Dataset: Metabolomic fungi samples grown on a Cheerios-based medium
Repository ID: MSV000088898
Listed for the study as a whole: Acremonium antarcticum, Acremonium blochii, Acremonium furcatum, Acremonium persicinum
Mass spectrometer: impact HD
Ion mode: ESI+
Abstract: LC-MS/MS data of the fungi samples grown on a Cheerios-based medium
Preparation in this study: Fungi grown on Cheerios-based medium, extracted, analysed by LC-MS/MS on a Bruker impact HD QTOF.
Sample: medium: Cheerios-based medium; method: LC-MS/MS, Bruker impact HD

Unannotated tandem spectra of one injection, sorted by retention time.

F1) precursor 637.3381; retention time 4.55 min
565.2800[100]  637.3376[79]  566.2838[31]  185.1060[28]
287.1371[27]  579.2947[26]  159.0908[23]  635.3251[15]
253.1323[12]  381.1857[12]  563.2623[12]  580.2967[11]
471.2385[9]  567.2870[9]  437.1945[9]  311.1388[8]
299.1369[7]  423.2199[7]  95.0474[7]  183.0898[6]
564.2692[5]  286.1299[5]  291.1109[5]  288.1382[5]
619.3329[4]  325.1605[4]  199.1195[4]  581.2973[4]
265.1337[4]  269.1211[4]  568.2918[4]  255.1469[4]
635.4316[4]  198.1157[3]  337.2314[3]  228.1388[3]

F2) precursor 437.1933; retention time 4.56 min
437.1946[100]  161.1039[10]  326.1632[9]  159.0878[6]
123.0416[6]  185.1051[5]  111.0779[5]  193.0801[5]
303.1185[4]  296.0934[4]  163.0727[4]  145.0946[3]
346.1595[3]  343.1996[3]  355.1724[3]  147.1130[3]
85.0625[3]  121.0628[3]  408.1819[3]  191.0691[3]
105.0696[3]  81.0701[3]  133.0945[3]  181.0471[3]
327.1671[3]  135.0770[3]  344.1966[2]

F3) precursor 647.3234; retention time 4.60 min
575.2657[100]  647.3233[57]  481.2233[56]  576.2693[43]
185.1062[33]  577.2773[22]  482.2270[18]  95.0478[17]
299.1383[10]  255.1490[6]  483.2346[6]  338.1648[6]
578.2825[5]  183.0903[5]  186.1090[4]  591.2976[4]
297.1231[4]  462.2387[3]  464.1983[3]  452.1950[2]
253.1338[2]  391.1641[2]  495.2363[2]  463.2452[2]
535.2719[2]  339.1687[2]

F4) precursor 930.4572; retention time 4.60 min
930.4564[100]  402.1917[21]  390.1924[13]  531.2694[7]
334.1281[7]  866.3933[6]  403.1959[5]  862.3942[5]
322.1289[5]  420.2055[4]  863.3987[4]  130.0629[4]
867.3970[3]  198.1276[2]  916.4437[2]  532.2686[2]
391.1932[2]  144.0796[2]  185.0681[1]  488.1908[1]
864.3954[1]  404.1984[1]  335.1331[1]  420.1293[1]
733.3297[1]  700.2924[1]  427.2453[1]  205.0692[1]
193.0728[1]  132.0803[1]  734.3416[1]  209.0790[1]
441.2193[1]  421.2045[1]  848.3676[1]  927.4685[1]

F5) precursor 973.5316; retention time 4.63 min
427.2476[100]  243.1732[39]  428.2512[28]  395.2210[23]
487.2686[21]  409.2372[17]  183.0637[12]  367.2260[9]
377.2103[9]  225.1626[9]  244.1771[8]  215.1785[6]
151.0377[6]  488.2721[6]  396.2244[6]  410.2403[4]
429.2542[4]  399.2523[4]  245.1875[4]  349.2150[3]
175.1467[3]  217.1576[3]  368.2291[3]  378.2139[3]
315.1587[3]  226.1684[2]  185.1311[2]

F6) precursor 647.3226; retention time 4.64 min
575.2650[100]  481.2232[61]  577.2792[50]  185.1060[49]
647.3228[46]  576.2691[42]  299.1382[36]  95.0481[25]
482.2251[20]  578.2805[14]  483.2345[10]  591.2965[10]
186.1098[7]  183.0905[7]  338.1651[6]  255.1480[6]
335.2198[6]  253.1326[6]  159.0922[6]  300.1407[6]
297.1243[5]  393.1791[5]  464.1935[5]  592.3009[3]
462.2421[3]  184.0984[3]  311.1387[3]  391.1642[3]
631.3262[3]  463.2451[3]  579.2867[2]  199.1219[2]
437.2321[2]  279.1134[2]  353.1790[2]  67.0541[2]

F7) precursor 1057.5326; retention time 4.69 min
529.2691[100]  130.0635[36]  530.2721[33]  511.2586[26]
328.1537[17]  400.2111[9]  512.2620[9]  382.2005[7]
185.0696[7]  531.2751[6]  493.2479[5]  245.1162[4]
132.0789[4]  329.1573[4]  380.1849[4]  310.1436[4]
131.0670[4]  469.2481[3]  331.1799[3]  401.2155[2]
398.1956[2]  457.2118[2]  483.2634[2]  364.1905[2]

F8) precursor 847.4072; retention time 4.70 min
130.0633[100]  529.2694[66]  319.1436[64]  530.2725[33]
328.1524[26]  511.2587[15]  132.0780[15]  400.2108[13]
331.1780[12]  493.2460[10]  320.1499[10]  185.0686[10]
131.0659[9]  382.2016[9]  551.2536[9]  515.2637[8]
531.2756[8]  512.2599[8]  245.1161[8]  310.1476[7]
195.0994[7]  380.1891[7]  253.1022[6]  137.0934[6]
494.2533[6]  391.1999[6]  197.0745[5]  513.2650[5]
383.1965[5]  159.0845[5]  399.2000[5]  280.1620[5]
483.2548[5]  325.1788[5]  221.1118[5]  315.1543[5]

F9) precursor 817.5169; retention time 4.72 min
256.1646[100]  817.5184[54]  100.1103[53]  562.3608[42]
435.2587[33]  690.4211[29]  383.2642[27]  563.3611[18]
257.1678[15]  691.4206[14]  407.2665[10]  227.1730[10]
436.2585[7]  156.1002[6]  308.1926[6]  336.1923[6]
515.2620[5]  384.2680[5]  101.1133[5]  564.3612[5]
591.3552[4]  689.4584[4]  803.5134[4]  433.2757[4]
662.4282[4]  185.1279[4]  123.0401[3]  130.0651[3]
225.1229[3]  564.3217[3]  199.1402[3]  619.3802[3]
408.2688[3]  365.2107[3]  463.2901[3]  309.1970[3]

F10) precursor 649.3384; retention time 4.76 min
437.2329[100]  649.3387[44]  438.2361[31]  326.1639[20]
185.1062[16]  159.0899[12]  253.1323[12]  577.2828[11]
451.2469[8]  509.2901[6]  327.1664[5]  439.2413[5]
491.2795[5]  578.2861[4]  255.1481[4]  254.1365[4]
452.2526[4]  95.0481[4]  343.1911[3]  483.2375[3]
183.0899[3]  299.1370[3]  199.1189[3]  197.1056[3]
141.0518[3]  492.2778[2]  186.1091[2]

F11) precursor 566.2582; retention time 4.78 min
159.0903[100]  494.2004[77]  548.2478[55]  566.2581[44]
253.1325[38]  242.0742[31]  95.0479[27]  495.2031[25]
549.2522[22]  400.1586[15]  508.2170[15]  437.2339[14]
160.0934[11]  256.0893[9]  254.1370[9]  496.2028[7]
550.2499[6]  414.1707[6]  383.1303[5]  243.0769[5]
509.2180[5]  397.1488[5]  401.1625[4]  314.1319[4]
255.0802[4]  454.2043[4]  438.2364[4]  296.1219[3]
255.1451[3]  481.2040[3]  368.1883[3]  130.0640[2]
384.1373[2]  356.1173[2]  455.1940[2]  294.1040[2]

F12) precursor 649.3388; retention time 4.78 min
437.2327[100]  649.3392[47]  438.2365[34]  326.1640[18]
185.1059[12]  577.2818[12]  253.1320[12]  159.0903[11]
451.2498[7]  327.1664[5]  439.2404[5]  578.2825[4]
255.1478[4]  491.2775[4]  95.0484[4]  509.2927[3]
343.1897[3]  141.0538[3]  452.2511[3]  197.1056[3]
492.2677[2]  183.0902[2]  483.2365[2]  254.1362[2]
510.2902[2]
